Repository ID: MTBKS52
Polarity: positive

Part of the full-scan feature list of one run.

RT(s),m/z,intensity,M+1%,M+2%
1032,542.537,4.1e1,-,-
1032,541.535,4.1e1,-,-
1032,838.801,3.6e1,-,-
1032,719.706,3.0e1,-,-
1032,938.746,2.7e1,-,-
1032,385.286,2.3e1,-,-
1032,105.952,1.5e1,-,-
1032,102.087,1.4e1,-,-
1032,575.504,5.7e1,-,-
1032,496.471,5.2e1,-,-
1032,399.305,4.8e1,-,-
1032,469.904,3.9e1,-,-
1032,447.891,2.5e1,-,-
1032,673.860,2.3e1,-,-
1032,454.424,2.1e1,-,-
1033,700.649,6.4e1,-,-
1033,539.523,5.9e1,-,-
1033,512.504,5.8e1,-,-
1033,572.495,5.3e1,-,-
1033,520.473,5.0e1,-,-
1033,625.624,4.4e1,-,-
1033,573.508,4.2e1,-,-
1033,401.924,3.5e1,-,-
1033,787.779,3.0e1,-,-
1033,217.096,1.6e1,-,-
1033,102.123,1.1e1,-,-
1034,677.648,5.8e1,-,-
1034,615.539,5.5e1,-,-
1034,724.671,4.0e1,-,-
1034,514.514,3.8e1,-,-
1034,468.447,2.4e1,-,-
1034,770.830,5.0e1,-,-
1034,689.659,4.8e1,-,-
1034,639.641,4.2e1,-,-
1034,547.479,4.2e1,-,-
1034,758.730,3.1e1,-,-
1034,906.813,2.9e1,-,-
1034,470.453,2.4e1,-,-
1034,490.415,2.1e1,-,-
1034,1042.795,1.8e1,-,-
1034,774.757,1.8e1,-,-
1035,704.670,6.4e1,-,-
1035,413.267,6.0e1,-,-
1035,532.476,5.7e1,-,-
1035,542.566,2.9e1,-,-
1035,485.475,1.4e1,-,-
1035,566.870,6.7e1,-,-
1035,702.659,6.3e1,-,-
1035,494.450,4.4e1,-,-
1035,756.694,3.0e1,-,-
1036,614.542,6.0e1,-,-
1036,665.670,5.5e1,-,-
1036,570.571,5.1e1,-,-
1036,702.388,3.6e1,-,-
1036,726.668,3.3e1,-,-
1036,530.829,2.8e1,-,-
1036,357.250,1.7e1,-,-
1036,1110.737,1.5e1,-,-
1036,556.570,3.5e1,-,-
1036,478.430,2.6e1,-,-
1036,732.468,2.4e1,-,-
1037,643.582,6.9e1,-,-
1037,747.497,6.9e1,-,-
1037,498.886,6.4e1,-,-
1037,702.846,5.9e1,-,-
1037,1347.848,5.4e1,100,-
1037,688.423,4.5e1,-,-
1037,706.482,3.4e1,-,-
1037,749.491,2.4e1,-,-
1037,631.564,6.5e1,-,-
1037,687.632,6.2e1,-,-
1037,671.602,5.3e1,-,-
1037,487.344,4.6e1,-,-
1037,693.690,4.1e1,-,-
1037,521.467,3.4e1,-,-
1037,725.685,1.5e1,-,-
1038,553.537,5.1e1,-,-
1038,523.483,4.7e1,-,-
1038,469.919,4.6e1,-,-
1038,1083.752,4.4e1,101,-
1038,499.492,2.3e1,-,-
1038,493.452,1.8e1,-,-
1038,583.859,1.7e1,-,-
1039,571.491,3.2e1,-,-
1039,514.523,3.2e1,-,-
1039,598.493,2.8e1,-,-
1039,483.450,2.2e1,-,-
1039,706.684,6.0e1,-,-
1039,668.653,5.4e1,-,-
1039,535.481,5.0e1,-,-
1039,549.498,4.9e1,-,-
1039,655.577,4.6e1,-,-
1039,519.454,2.5e1,-,-
1039,1006.736,2.0e1,-,-
1039,143.062,1.6e1,-,-
1040,566.882,6.8e1,-,-
1040,702.841,5.5e1,-,-
1040,598.608,4.6e1,-,-
1040,584.601,4.2e1,-,-
1040,708.704,3.9e1,-,-
